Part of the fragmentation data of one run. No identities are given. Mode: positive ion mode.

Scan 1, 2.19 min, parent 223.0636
strong (>30%): 209.0134 173.5265 173.5186
medium (5-30%): 84.5700 114.5429 188.1574 105.7157 52.5752 58.8124

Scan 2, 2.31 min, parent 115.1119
strong (>30%): 91.0577
medium (5-30%): 96.9960 90.9485 95.0164 81.0009
weak (<5%): 108.9593 78.9153 92.0575

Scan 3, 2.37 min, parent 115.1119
strong (>30%): 91.0576
medium (5-30%): 90.9485 96.9959 108.9591 95.0166 81.0010
weak (<5%): 96.9927

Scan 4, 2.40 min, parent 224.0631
strong (>30%): 209.0131
medium (5-30%): 155.9760 210.0124 72.9979 69.0870 76.9353 91.0580 80.0897

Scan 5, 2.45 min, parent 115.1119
strong (>30%): 91.0582
medium (5-30%): 96.9960 90.9484 95.0165 81.0009 93.0374
weak (<5%): 111.8980 84.0969 72.9850

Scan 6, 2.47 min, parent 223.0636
strong (>30%): 173.5234
medium (5-30%): 83.0247 156.5841 101.4743 136.5109 88.5031 91.0579 70.1551 75.5398 105.9892

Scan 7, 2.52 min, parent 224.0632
strong (>30%): 209.0126 210.0123 110.0273 61.9956 64.9356

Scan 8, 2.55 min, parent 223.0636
strong (>30%): 209.0131
medium (5-30%): 147.8734 74.9681 165.0679 156.8994 59.8915

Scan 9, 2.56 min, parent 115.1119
strong (>30%): 91.0576
medium (5-30%): 90.9485 96.9960 108.9591 95.0165 81.0008
weak (<5%): 57.9993 93.0373

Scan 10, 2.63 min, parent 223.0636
strong (>30%): 209.0128
medium (5-30%): 104.0997 148.9141 126.0170 58.9182 50.0721

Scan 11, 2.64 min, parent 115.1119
strong (>30%): 91.0576
medium (5-30%): 90.9485 96.9959 95.0165 92.0577 81.0007 104.1406 108.9590
weak (<5%): 51.9607 77.9378

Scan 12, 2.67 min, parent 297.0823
strong (>30%): 283.0308 266.9997
medium (5-30%): 51.0583 53.0426 100.9842 64.9767

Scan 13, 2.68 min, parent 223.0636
strong (>30%): 91.0580 122.0146 67.0853 137.1201

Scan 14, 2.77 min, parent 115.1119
strong (>30%): 91.0576
medium (5-30%): 90.9484 95.0167 96.9958 92.0578 81.0008 108.9590
weak (<5%): 93.0372 111.0024 92.0612

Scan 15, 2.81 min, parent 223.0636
strong (>30%): 209.0133
medium (5-30%): 91.0579 87.9088 150.1158 207.0339 139.1691 86.9368

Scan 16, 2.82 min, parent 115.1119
strong (>30%): 91.0576
medium (5-30%): 90.9485 95.0167 96.9960 81.0008 79.0217 93.0374
weak (<5%): 107.0704

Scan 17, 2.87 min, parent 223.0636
strong (>30%): 209.0130
medium (5-30%): 198.9193 216.2218 214.2643 192.8031 57.9339 97.8727

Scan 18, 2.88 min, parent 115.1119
strong (>30%): 91.0576
medium (5-30%): 95.0165 96.9958 90.9482 81.0009 92.0575 108.9589
weak (<5%): 93.0371 81.0217 65.0477

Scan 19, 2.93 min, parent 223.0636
strong (>30%): 93.0370 59.0355 59.9435 92.9439

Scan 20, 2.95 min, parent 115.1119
strong (>30%): 91.0576
medium (5-30%): 96.9960 90.9483 95.0167 81.0008
weak (<5%): 92.0577 90.9455 101.9715 63.0083

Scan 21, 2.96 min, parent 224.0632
strong (>30%): 173.5186 209.0135 173.5277
medium (5-30%): 201.6285 91.7446 65.9449 51.2593 104.1072 184.3289 59.2937

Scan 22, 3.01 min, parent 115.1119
strong (>30%): 91.0576
medium (5-30%): 90.9484 96.9960 95.0168 81.0007
weak (<5%): 79.0216 92.0576 93.0372 85.8712

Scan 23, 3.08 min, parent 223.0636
strong (>30%): 209.0133 173.5181 173.5267
medium (5-30%): 91.0579 70.4684 56.7685 142.5605 89.4619 118.2561 59.1888

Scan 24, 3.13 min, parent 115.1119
strong (>30%): 91.0576
medium (5-30%): 95.0167 90.9485 96.9957 108.9591 81.0007
weak (<5%): 93.0371 96.9923

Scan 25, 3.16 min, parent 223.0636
strong (>30%): 209.0132
medium (5-30%): 216.2596 164.1160 111.0122 185.9354 63.9097

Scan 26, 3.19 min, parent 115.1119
strong (>30%): 91.0576
medium (5-30%): 96.9960 90.9481 95.0166 92.0578 81.0009 108.9591 92.0613 70.0387

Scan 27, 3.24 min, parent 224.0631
strong (>30%): 209.0130 107.8525 147.8494 139.0959

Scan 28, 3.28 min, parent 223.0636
strong (>30%): 209.0132
medium (5-30%): 212.8525 154.1495 59.0306

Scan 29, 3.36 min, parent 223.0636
strong (>30%): 209.0130 173.5251
medium (5-30%): 192.0448 86.6288 51.1250 119.3156 209.2807 55.6052 56.3425 213.7248

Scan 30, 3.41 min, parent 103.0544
strong (>30%): 95.0499
medium (5-30%): 103.0550 84.9604
weak (<5%): 77.0390

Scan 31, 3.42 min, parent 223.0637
strong (>30%): 209.0131
medium (5-30%): 111.9425 61.9002 105.9297

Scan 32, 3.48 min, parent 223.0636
strong (>30%): 209.0134
medium (5-30%): 91.0580 181.9315 65.9800 121.8875 112.0687 88.8680

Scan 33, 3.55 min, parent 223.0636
strong (>30%): 209.0132 173.5200
medium (5-30%): 121.7324 181.2543 88.3129 74.4868 54.3471 121.5384 106.0407 88.1973

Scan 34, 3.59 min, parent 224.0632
strong (>30%): 209.0130 131.8328 139.0775 111.0365 222.2312

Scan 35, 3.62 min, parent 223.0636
strong (>30%): 209.0132 173.5259 173.5186
medium (5-30%): 191.5444 54.2818 190.7541 85.1299 94.9074 57.0987 76.3576

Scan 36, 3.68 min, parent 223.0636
strong (>30%): 209.0128 113.0771 217.2339 213.9732 150.1514 68.9547 132.9632

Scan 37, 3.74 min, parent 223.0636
strong (>30%): 209.0125
medium (5-30%): 121.9767 92.0467 200.9554 54.0019

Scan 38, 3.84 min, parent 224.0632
strong (>30%): 209.0120 188.8263 135.0001 169.1903

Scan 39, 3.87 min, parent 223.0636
strong (>30%): 209.0132 173.5199 173.5273
medium (5-30%): 105.4532 108.5217 115.0322 158.6485 56.7825 95.7961 130.3851

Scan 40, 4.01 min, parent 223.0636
strong (>30%): 209.0120 73.0535 166.9673 56.9870 63.9211 161.0420

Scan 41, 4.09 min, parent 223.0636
strong (>30%): 173.5245 209.0126
medium (5-30%): 66.5998 217.9941 129.9397 51.8354 51.3584

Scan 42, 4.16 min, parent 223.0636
strong (>30%): 209.0130 97.1357 132.0601 198.0771 102.8568 52.0518 108.0703

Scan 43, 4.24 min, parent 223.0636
strong (>30%): 209.0127 73.9653 161.8954 187.1223 97.8617 85.0196

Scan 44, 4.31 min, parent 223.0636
strong (>30%): 173.5185 209.0132 173.5276
medium (5-30%): 53.1999 57.7479 121.0536 69.4605 121.2604 71.4047 116.5356

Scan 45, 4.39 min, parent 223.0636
strong (>30%): 173.5203
medium (5-30%): 209.0128 129.3149 132.9966 98.8302 150.3986 80.5241 106.5117 109.6130 110.5864

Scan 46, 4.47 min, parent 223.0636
strong (>30%): 173.5203
medium (5-30%): 209.0133 131.3381 113.3875 66.4953

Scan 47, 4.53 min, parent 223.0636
strong (>30%): 173.5241
medium (5-30%): 143.6486 88.7889 119.0323 52.6127 158.9401 190.5967 85.6552 168.9438

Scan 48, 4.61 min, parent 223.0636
strong (>30%): 209.0138 134.1433 50.8989 123.0729 71.0430 70.9035

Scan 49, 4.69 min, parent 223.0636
strong (>30%): 209.0126 191.0871 136.0380 135.8849 150.1297

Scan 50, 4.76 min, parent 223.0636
strong (>30%): 173.5255
medium (5-30%): 63.4485 83.9417 85.4987 80.6007 60.8222 86.3795 77.3605 70.2770 122.9195

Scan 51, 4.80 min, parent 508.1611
strong (>30%): 305.0561
medium (5-30%): 260.0709 276.0433 260.0479 304.0405 306.0609 323.0689
weak (<5%): 260.0353 130.0661 277.0484

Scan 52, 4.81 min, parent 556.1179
strong (>30%): 354.0212
medium (5-30%): 276.0447 331.0741 386.4411 202.9632 386.3660 52.9747 199.8852 154.1039 181.9904

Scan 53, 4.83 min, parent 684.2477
strong (>30%): 278.0369 260.0728 296.0497
medium (5-30%): 256.0752 226.2571 103.9228 133.1209 440.2934 274.3170 145.8382

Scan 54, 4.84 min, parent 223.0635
strong (>30%): 173.5208
medium (5-30%): 196.7706 50.6768 109.6851 67.2953 219.7543 110.3944 78.3002 74.2173

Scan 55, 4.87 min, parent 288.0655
strong (>30%): 215.0509 260.0731 131.0139
medium (5-30%): 255.1408 83.8990 275.8254 54.9139 118.9449 216.2558 182.7785

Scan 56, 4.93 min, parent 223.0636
strong (>30%): 209.0131 163.8736 164.9786 155.8675 64.9140 124.0485 189.7700

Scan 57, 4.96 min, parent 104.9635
strong (>30%): 91.0576
medium (5-30%): 95.0162 96.9961 81.0008 93.0373 95.0498

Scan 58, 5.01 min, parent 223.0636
strong (>30%): 173.5190 173.5276 209.0129 103.2182
medium (5-30%): 98.2530 77.0107 121.3562 83.2571

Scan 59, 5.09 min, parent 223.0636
strong (>30%): 173.5236
medium (5-30%): 51.2276 107.4448 138.8094 142.7049 104.1574 51.1473 110.6739 139.4999 89.9040

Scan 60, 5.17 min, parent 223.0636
strong (>30%): 209.0128 197.1202 139.8624 166.1225 154.8563 220.0640

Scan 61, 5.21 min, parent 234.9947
strong (>30%): 112.9912 131.0018
weak (<5%): 84.9603 207.0012 176.9908 188.9906 163.0114 98.1078 58.9594

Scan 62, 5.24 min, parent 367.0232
strong (>30%): 195.0062
medium (5-30%): 275.7140 282.3460
weak (<5%): 322.0684 57.0123 178.9816 74.9515 296.1636 101.9916

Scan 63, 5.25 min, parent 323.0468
strong (>30%): 153.0398 115.0242 171.0503
medium (5-30%): 133.0357 191.0239 97.0143 201.0450
weak (<5%): 173.0126 163.0284 209.0336

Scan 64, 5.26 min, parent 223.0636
strong (>30%): 173.5199
medium (5-30%): 206.5744 216.4876 50.8226 53.5164 96.5524 78.8021 106.4979 73.5119 50.5266

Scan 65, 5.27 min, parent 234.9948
strong (>30%): 131.0017 112.9912
medium (5-30%): 149.0133 145.0185 146.9974
weak (<5%): 163.0109 176.9903 188.9904 120.9820 181.0213

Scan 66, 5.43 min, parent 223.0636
strong (>30%): 52.9228 119.0849 81.8891 73.9910

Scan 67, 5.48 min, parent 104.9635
strong (>30%): 91.0582
medium (5-30%): 96.9960 95.0167 93.0375 81.0009 95.0498 90.9485
weak (<5%): 51.9197

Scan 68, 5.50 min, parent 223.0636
strong (>30%): 173.5266 173.5172
medium (5-30%): 187.4908 92.6779 79.4858 64.9033 68.8056 119.4123 166.5960 143.2861

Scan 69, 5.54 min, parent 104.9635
strong (>30%): 91.0581
medium (5-30%): 81.0009 95.0167 93.0374 96.9960 95.0498
weak (<5%): 52.0161

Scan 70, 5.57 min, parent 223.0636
strong (>30%): 209.0131 149.9252 87.8882 80.0875 158.0407

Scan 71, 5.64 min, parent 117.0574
strong (>30%): 84.9599 102.9711 117.0582
medium (5-30%): 90.0467 115.0551 91.0550
weak (<5%): 89.0392

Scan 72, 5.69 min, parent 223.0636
strong (>30%): 116.9254 134.0562 57.0038 56.9841 117.1055 107.0283 81.0308

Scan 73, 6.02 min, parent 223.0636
strong (>30%): 84.9602 209.0131 80.8818 88.0681 95.9550

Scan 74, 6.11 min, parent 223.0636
strong (>30%): 173.5204
medium (5-30%): 53.6776 94.7797 72.8369 93.5310 97.7906 66.7738 64.7370

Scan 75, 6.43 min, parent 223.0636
strong (>30%): 209.0132 72.0841 70.9363 108.1133 56.9007

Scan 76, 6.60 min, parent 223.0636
strong (>30%): 209.0116 121.0695 55.8990 76.0530

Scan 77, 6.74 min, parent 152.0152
strong (>30%): 125.0044 97.9935 90.9484
medium (5-30%): 108.9592 104.9642 152.0166 122.9749 105.0040 123.0145 110.0356

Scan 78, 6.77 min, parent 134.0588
strong (>30%): 105.0035 86.9930 84.9599
medium (5-30%): 106.0049 87.9942 107.0486 123.0144 119.0197 134.0596
weak (<5%): 105.0705

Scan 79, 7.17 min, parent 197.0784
strong (>30%): 91.9562 90.9482 119.9511
medium (5-30%): 161.8166 132.9038 64.0280 69.9413

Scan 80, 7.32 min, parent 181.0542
strong (>30%): 84.9604 181.0544
medium (5-30%): 140.0278 166.0309 102.9712 133.0520 148.0754
weak (<5%): 120.0566 165.0244 149.0246

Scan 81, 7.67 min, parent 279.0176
strong (>30%): 149.0234 269.0341 225.0440
medium (5-30%): 193.0187 84.9602 254.0118 207.0347 236.0005
weak (<5%): 194.2293 191.8936

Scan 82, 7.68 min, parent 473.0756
strong (>30%): 269.0334 177.0548
medium (5-30%): 287.0439 251.0230 225.0440 145.0286 220.9899
weak (<5%): 207.0326 409.0010 270.0370

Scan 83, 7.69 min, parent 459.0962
strong (>30%): 269.0334 287.0441
medium (5-30%): 251.0226 225.0436 177.0559 207.0341
weak (<5%): 283.0500 270.0381 233.0148 273.2970

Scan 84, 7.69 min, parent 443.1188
strong (>30%): 177.0547 145.0285
medium (5-30%): 411.0952 393.0839 178.0587
weak (<5%): 389.7081 262.9498 120.1067 52.9663 95.0195

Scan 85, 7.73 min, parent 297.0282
strong (>30%): 269.0334 225.0437 287.0439
medium (5-30%): 207.0343 177.0560 251.0247 193.0185 145.0294 283.0329 254.0117

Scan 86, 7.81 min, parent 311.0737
strong (>30%): 225.0435 251.0234 269.0336 207.0336
medium (5-30%): 233.0139 189.0229 243.0552 102.9389 214.8027 293.8162

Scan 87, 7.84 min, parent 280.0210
strong (>30%): 149.0235 225.0435 207.0347
medium (5-30%): 226.0487 175.0080 193.0186 251.0240 84.9604 269.0354 150.0276

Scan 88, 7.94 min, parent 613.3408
strong (>30%): 613.3410
weak (<5%): 353.1195 349.9041 176.9263 184.2028 266.1136 239.2442 82.9963 65.0678

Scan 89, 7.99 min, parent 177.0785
strong (>30%): 84.9600 130.0654 146.0604 144.0445 116.9728
medium (5-30%): 118.9680 148.0403 132.0453 167.9659
weak (<5%): 102.9705

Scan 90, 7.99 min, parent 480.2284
strong (>30%): 160.0770 319.1457
medium (5-30%): 301.1344 249.9735 85.9942 181.9484 273.1033 310.1101 91.9823 70.0525

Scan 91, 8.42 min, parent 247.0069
strong (>30%): 229.1337 211.1230 185.1074 108.0817 183.0916
medium (5-30%): 196.1009 199.1245 158.9291 201.1041 84.9604

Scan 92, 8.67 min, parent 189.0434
strong (>30%): 84.9605 173.5198
medium (5-30%): 173.5291 94.2150 74.1791 131.3107 132.2063 82.5610 78.9001

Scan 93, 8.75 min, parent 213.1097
strong (>30%): 165.0231 183.0351
medium (5-30%): 198.0043 121.0516 189.1799 150.0003 116.9215 126.1506

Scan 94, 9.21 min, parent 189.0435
strong (>30%): 84.9604 173.5275 173.5179
medium (5-30%): 89.7165 77.6099 58.0543 135.3569 85.8238
weak (<5%): 55.1410 59.7355

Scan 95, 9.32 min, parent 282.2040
strong (>30%): 250.1779 134.0977
medium (5-30%): 210.1298
weak (<5%): 211.1365 67.0599 144.9256 57.0055 168.1438 139.1049 251.1830

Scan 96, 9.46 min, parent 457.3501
strong (>30%): 457.3509
medium (5-30%): 386.2036 268.3318 386.2911 386.2359 386.2656 326.7061 316.0056 81.0316 76.9472

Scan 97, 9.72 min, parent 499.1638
strong (>30%): 143.0018 185.0123 98.9762 124.9914 90.9769 158.9642 277.0751 259.0641 161.0128 251.0597

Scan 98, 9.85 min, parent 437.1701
strong (>30%): 437.1709 303.1202
medium (5-30%): 223.1763 417.7769 230.1344 385.9747 107.0118
weak (<5%): 203.9974 109.8412

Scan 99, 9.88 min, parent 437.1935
strong (>30%): 437.1943
medium (5-30%): 303.1205

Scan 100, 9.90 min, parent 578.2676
strong (>30%): 510.2805
medium (5-30%): 511.2892 90.9774
weak (<5%): 220.9363 386.4259 362.8699 288.9241 162.8804 165.9102 369.8799

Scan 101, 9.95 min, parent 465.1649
strong (>30%): 465.1652
weak (<5%): 90.9773 201.9550

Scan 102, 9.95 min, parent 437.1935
strong (>30%): 437.1975
medium (5-30%): 303.1228 90.9772
weak (<5%): 318.9195 268.8427 133.8383 118.9623

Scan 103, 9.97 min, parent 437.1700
strong (>30%): 437.1724
medium (5-30%): 303.1225 90.9775 357.7152 292.9017 293.8457 209.9731 74.8869 267.8159

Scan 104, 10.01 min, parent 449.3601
strong (>30%): 449.3598 323.1625 309.2068
medium (5-30%): 90.9773 285.0005 301.1808 119.0900 64.0717 52.9254 68.0237

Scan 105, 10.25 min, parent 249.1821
strong (>30%): 192.9122 84.9603 98.9761 100.0883
medium (5-30%): 168.0546 167.9826 56.9432 53.9170

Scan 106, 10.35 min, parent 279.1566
strong (>30%): 149.0235 219.0570
medium (5-30%): 84.9599 158.9278 201.0467 204.9347 80.9486 176.9397 232.9299 186.9239

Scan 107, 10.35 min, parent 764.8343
strong (>30%): 288.9221 220.9345
medium (5-30%): 90.9775
weak (<5%): 226.9530 158.9642 386.2206 617.1346 686.8438 72.8764 756.9258

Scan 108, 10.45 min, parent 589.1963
strong (>30%): 589.1963
medium (5-30%): 90.9774 220.9360
weak (<5%): 316.2120 100.0869 139.0877 386.3695 298.9215 172.9835 400.2344

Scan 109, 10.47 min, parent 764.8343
strong (>30%): 288.9223 220.9351
medium (5-30%): 90.9774 158.9650 226.9527
weak (<5%): 400.6610 477.3124 395.9507 386.3730 171.1055

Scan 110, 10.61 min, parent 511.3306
strong (>30%): 203.0229 343.1795 185.0123
medium (5-30%): 221.0334 325.1690 90.9769 361.1905 217.0392 357.1949 344.1833

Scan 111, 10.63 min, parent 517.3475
strong (>30%): 449.3611
medium (5-30%): 90.9775 450.3665 309.2065 158.9649
weak (<5%): 229.2321 55.9951 319.3673 344.3836 86.0708

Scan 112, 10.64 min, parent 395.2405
strong (>30%): 355.1861 386.3164 386.3898 253.0756 242.7372 134.0972 359.3282 338.3357 117.1442 106.9972

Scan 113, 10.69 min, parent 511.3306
strong (>30%): 203.0229 343.1795 185.0123 221.0336
medium (5-30%): 325.1691 217.0388 361.1908 90.9768 357.1950 344.1830

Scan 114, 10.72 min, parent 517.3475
strong (>30%): 449.3607 90.9775
medium (5-30%): 309.2045 158.9653 90.9747 450.3696 323.1733 397.2319
weak (<5%): 161.8768 374.6734

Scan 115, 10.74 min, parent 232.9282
strong (>30%): 84.9605
medium (5-30%): 201.7773 89.1261 164.0040 191.1485

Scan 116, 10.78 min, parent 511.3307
strong (>30%): 203.0228 343.1795 185.0124
medium (5-30%): 325.1689 221.0334 90.9769 361.1889 217.0386 357.1946 220.9344

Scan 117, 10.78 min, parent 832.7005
strong (>30%): 360.3242 406.3295 288.9221
medium (5-30%): 220.9364 90.9773
weak (<5%): 361.3304 449.3641 308.9179 152.8537 73.9962

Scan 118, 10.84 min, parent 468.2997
strong (>30%): 394.2996 376.2885
medium (5-30%): 422.2985
weak (<5%): 395.3064 264.2256 318.3588 399.7785 222.0250 53.0478 368.6772

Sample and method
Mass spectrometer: Thermo Fusion
Run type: standard
Material: metabolite standards
Study: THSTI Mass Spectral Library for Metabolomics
